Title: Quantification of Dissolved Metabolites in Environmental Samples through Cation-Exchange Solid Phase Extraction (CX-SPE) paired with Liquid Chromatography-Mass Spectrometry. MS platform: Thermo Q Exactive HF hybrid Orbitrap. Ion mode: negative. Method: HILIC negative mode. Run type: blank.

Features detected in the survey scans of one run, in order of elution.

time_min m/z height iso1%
5.90 122.071 9.0e4 -
5.90 243.100 8.3e4 -
5.90 147.030 7.8e4 -
5.90 230.105 7.8e4 -
5.90 155.035 7.6e4 -
5.90 134.059 7.2e4 -
5.90 95.060 6.3e4 -
5.90 227.112 6.1e4 -
5.90 172.070 5.9e4 -
5.90 215.093 5.6e4 -
5.90 199.062 5.5e4 -
5.90 100.960 5.0e4 -
5.90 178.062 5.0e4 -
5.90 208.043 4.4e4 -
5.90 111.044 4.0e4 -
5.90 93.018 3.8e4 -
5.92 108.995 4.5e4 -
5.92 111.008 3.9e4 -
5.95 173.083 1.8e5 -
5.95 134.071 1.5e5 -
5.95 161.046 1.3e5 -
5.95 204.089 9.7e4 -
5.95 158.072 7.8e4 -
5.95 146.054 5.0e4 -
5.95 248.080 3.7e4 -
5.95 124.001 3.7e4 -
5.97 95.024 2.9e5 -
5.97 66.009 2.8e5 -
5.97 93.008 2.4e5 -
5.97 108.056 2.4e5 -
5.97 96.056 2.3e5 -
5.97 138.066 2.1e5 -
5.97 108.019 1.9e5 -
5.97 123.067 1.7e5 -
5.97 161.083 1.6e5 -
5.97 107.037 1.0e5 -
5.97 84.019 9.9e4 -
5.97 92.032 9.4e4 -
5.97 79.029 8.7e4 -
5.97 135.030 7.9e4 -
5.97 94.040 7.8e4 -
5.97 109.051 7.6e4 -
5.97 199.073 7.6e4 -
5.97 117.045 7.0e4 -
5.97 112.039 6.5e4 -
5.97 229.084 5.6e4 -
5.97 117.020 5.4e4 -
5.97 242.105 4.6e4 -
5.97 198.954 4.1e4 -
5.97 61.010 4.0e4 -
5.97 126.030 3.9e4 -
6.00 104.024 1.1e5 -
6.00 160.062 1.1e5 -
6.00 69.008 1.0e5 -
6.00 76.987 9.2e4 -
6.00 328.156 6.4e4 -
6.00 115.050 4.6e4 -
6.00 215.105 4.2e4 -
6.00 132.019 3.6e4 -
6.01 91.039 6.1e4 -
6.01 207.050 3.9e4 -
6.03 172.991 1.1e5 -
6.03 61.036 6.8e4 -
6.04 162.067 2.3e5 -
6.04 175.062 2.2e5 -
6.04 89.013 1.7e5 -
6.04 200.094 1.5e5 -
6.04 156.056 9.5e4 -
6.04 228.089 8.5e4 -
6.04 151.062 8.1e4 -
6.04 152.046 7.1e4 -
6.04 187.073 6.2e4 -
6.04 200.057 6.1e4 -
6.04 147.056 5.6e4 -
6.04 187.098 5.4e4 -
6.04 226.073 5.4e4 -
6.04 146.046 5.4e4 -
6.04 227.057 5.2e4 -
6.04 218.105 5.0e4 -
6.04 122.054 4.7e4 -
6.04 240.089 4.4e4 -
6.04 178.073 4.0e4 -
6.04 205.073 3.9e4 -
6.07 242.176 1.5e5 -
6.07 185.154 5.1e4 -
6.07 248.080 4.5e4 -
6.07 223.018 4.2e4 -
6.09 167.053 1.3e5 -
6.09 254.013 6.4e4 -
6.09 326.188 5.8e4 -
6.09 386.183 3.7e4 -
6.11 156.943 4.3e4 -
6.12 228.205 3.9e4 -
6.14 61.017 1.8e5 -
6.15 61.115 1.1e5 -
6.15 238.128 7.9e4 -
6.15 312.012 5.9e4 -
6.15 379.138 3.6e4 -
6.17 288.909 5.4e4 -
6.17 471.943 4.3e4 -
